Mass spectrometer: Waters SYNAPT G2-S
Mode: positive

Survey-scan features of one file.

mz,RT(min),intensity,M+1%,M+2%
267.140,3.77,4.5e2,-,-
413.126,3.77,4.5e2,-,-
209.117,3.80,2.2e3,-,-
291.119,3.80,1.3e3,-,-
411.162,3.80,1.1e3,-,-
149.097,3.80,6.3e2,-,-
147.081,3.80,4.4e2,-,-
319.152,3.80,3.8e2,-,-
507.113,3.82,6.2e3,29,-
331.081,3.82,1.8e3,-,-
357.088,3.82,1.5e3,-,-
357.188,3.82,1.1e3,-,-
191.143,3.82,6.8e2,-,-
458.172,3.82,5.6e2,-,-
216.139,3.83,8.0e2,-,-
397.181,3.83,7.5e2,-,-
192.139,3.83,6.7e2,-,-
156.065,3.83,6.3e2,-,-
163.112,3.83,5.2e2,-,-
204.950,3.85,6.0e2,-,-
238.145,3.85,5.2e2,-,-
248.055,3.85,5.1e2,-,-
291.157,3.87,1.6e3,-,-
477.101,3.87,1.3e3,-,-
251.164,3.87,1.3e3,-,-
197.117,3.87,5.6e2,-,-
191.107,3.87,3.9e2,-,-
237.111,3.87,3.8e2,-,-
167.070,3.88,2.5e3,-,-
121.065,3.88,2.2e3,-,-
249.074,3.88,1.7e3,-,-
249.146,3.88,1.4e3,-,-
141.959,3.88,7.8e2,-,-
167.107,3.88,5.1e2,-,-
307.112,3.88,4.4e2,-,-
265.143,3.90,2.9e3,-,-
247.133,3.90,2.9e3,-,-
203.110,3.90,2.6e3,-,-
125.096,3.90,1.9e3,-,-
219.138,3.90,1.3e3,-,-
293.137,3.90,1.2e3,-,-
201.128,3.90,7.8e2,-,-
229.122,3.90,6.9e2,-,-
443.131,3.90,5.3e2,-,-
233.152,3.90,4.7e2,-,-
220.134,3.90,4.6e2,-,-
263.128,3.92,2.5e3,23,-
266.139,3.92,1.9e3,-,-
582.217,3.92,1.7e3,-,-
217.122,3.92,1.1e3,-,-
245.117,3.92,1.1e3,-,-
139.075,3.92,8.1e2,-,-
587.175,3.92,4.9e2,-,-
127.076,3.92,4.3e2,-,-
177.163,3.94,7.3e2,-,-
343.221,3.94,5.3e2,-,-
323.182,3.94,4.8e2,-,-
138.964,3.94,4.6e2,-,-
411.197,3.94,4.2e2,-,-
516.248,3.95,1.8e3,29,-
376.270,3.95,8.7e2,-,-
357.212,3.95,4.1e2,-,-
416.264,3.97,1.4e3,-,-
395.164,3.97,1.0e3,-,-
137.060,3.99,8.5e2,-,-
277.140,3.99,4.2e2,-,-
398.255,3.99,4.2e2,-,-
249.147,4.00,1.6e3,-,-
407.048,4.00,7.4e2,37,-
371.167,4.00,7.2e2,-,-
207.986,4.00,6.7e2,-,-
323.058,4.04,8.0e3,17,4
164.107,4.04,2.4e3,17,-
393.021,4.04,1.6e3,22,-
367.021,4.04,9.9e2,-,-
272.060,4.04,9.2e2,-,-
365.026,4.04,6.7e2,-,-
362.009,4.04,6.2e2,-,-
213.023,4.04,6.1e2,-,-
301.071,4.04,5.9e2,-,-
477.103,4.04,5.2e2,-,-
376.977,4.04,4.7e2,-,-
285.151,4.04,4.1e2,-,-
325.175,4.07,5.5e3,-,-
381.149,4.07,3.8e3,-,-
463.086,4.07,2.1e3,-,-
177.128,4.07,2.1e3,-,-
307.165,4.07,2.0e3,-,-
287.055,4.07,1.0e3,-,-
133.065,4.07,9.6e2,-,-
428.137,4.07,9.6e2,-,-
166.086,4.07,9.5e2,-,-
295.152,4.07,8.4e2,-,-
224.130,4.07,7.9e2,-,-
207.078,4.07,5.6e2,-,-
226.108,4.07,5.1e2,-,-
375.972,4.07,4.9e2,-,-
376.973,4.07,4.8e2,-,-
159.117,4.07,4.3e2,-,-
285.071,4.07,3.6e2,-,-
135.117,4.08,5.3e3,-,-
392.228,4.08,5.1e3,-,-
381.210,4.08,2.4e3,-,-
399.160,4.08,2.3e3,23,-
265.143,4.08,2.1e3,-,-
459.191,4.08,1.7e3,-,-
735.200,4.08,1.5e3,-,-
375.201,4.08,1.3e3,-,-
149.133,4.08,1.2e3,-,-
107.050,4.08,9.0e2,-,-
125.060,4.08,9.0e2,-,-
107.085,4.08,7.8e2,-,-
247.133,4.08,7.2e2,-,-
309.168,4.08,7.1e2,-,-
105.070,4.08,4.8e2,-,-
139.075,4.08,4.7e2,-,-
121.101,4.08,4.5e2,-,-
124.048,4.08,4.2e2,-,-
474.177,4.08,4.1e2,-,-
118.065,4.08,4.1e2,-,-
165.055,4.10,1.8e3,-,-
339.053,4.10,1.8e3,18,-
349.125,4.10,1.7e3,-,-
444.221,4.10,1.4e3,-,-
449.178,4.10,1.2e3,-,-
165.091,4.10,1.2e3,-,-
297.167,4.10,1.0e3,-,-
221.153,4.10,7.0e2,-,-
258.170,4.10,7.0e2,-,-
239.060,4.10,6.7e2,-,-
223.094,4.10,5.9e2,-,-
151.076,4.10,5.1e2,-,-
309.129,4.10,4.2e2,-,-
207.065,4.12,1.3e3,-,-
149.099,4.12,9.7e2,-,-
137.096,4.12,7.4e2,-,-
267.121,4.12,7.0e2,-,-
426.176,4.12,6.2e2,-,-
285.102,4.12,6.0e2,-,-
163.112,4.12,5.3e2,-,-
206.118,4.12,4.4e2,-,-
382.998,4.12,4.1e2,-,-
325.132,4.12,3.9e2,-,-
123.044,4.14,3.2e3,-,-
459.092,4.14,2.0e3,22,-
309.087,4.14,1.9e3,-,-
485.119,4.14,1.9e3,-,-
347.113,4.14,1.6e3,-,-
270.171,4.14,9.0e2,-,-
252.159,4.14,8.5e2,-,-
249.111,4.14,8.1e2,-,-
331.076,4.14,6.9e2,-,-
416.996,4.14,5.0e2,-,-
243.101,4.15,4.5e3,25,-
361.005,4.15,3.4e3,-,-
261.112,4.15,1.4e3,-,-
313.065,4.15,1.0e3,-,-
375.968,4.15,5.3e2,-,-
436.002,4.15,5.1e2,-,-
292.152,4.15,3.6e2,-,-
421.038,4.17,1.2e3,25,-
411.197,4.17,5.8e2,-,-
236.168,4.17,4.0e2,-,-
325.151,4.19,4.3e3,19,-
231.077,4.19,4.0e3,-,-
229.122,4.19,2.2e3,19,-
265.141,4.19,1.2e3,-,-
177.164,4.19,1.1e3,-,-
308.147,4.19,8.7e2,-,-
185.071,4.19,7.7e2,-,-
307.141,4.19,5.6e2,-,-
211.169,4.19,5.0e2,-,-
175.148,4.19,4.5e2,-,-
196.144,4.20,1.8e3,-,-
233.079,4.20,1.4e3,-,-
240.159,4.20,1.1e3,-,-
149.060,4.20,7.6e2,-,-
341.242,4.20,6.4e2,-,-
411.162,4.20,6.1e2,-,-
171.149,4.20,5.6e2,-,-
280.152,4.20,4.1e2,-,-
290.140,4.20,3.7e2,-,-
271.060,4.22,4.2e3,-,-
268.154,4.22,1.0e3,-,-
265.084,4.22,8.8e2,-,-
165.128,4.22,3.7e2,-,-
799.168,4.22,3.5e2,-,-
151.112,4.24,8.8e2,-,-
250.144,4.24,5.4e2,-,-
164.107,4.24,4.8e2,-,-
251.162,4.26,1.8e3,-,-
121.019,4.26,7.5e2,-,-
220.170,4.26,7.0e2,-,-
360.147,4.26,6.8e2,-,-
235.189,4.26,4.9e2,-,-
285.105,4.27,4.5e2,-,-
189.128,4.27,3.6e2,-,-
173.133,4.31,1.7e3,17,-
485.192,4.31,1.4e3,-,-
133.102,4.31,1.0e3,-,-
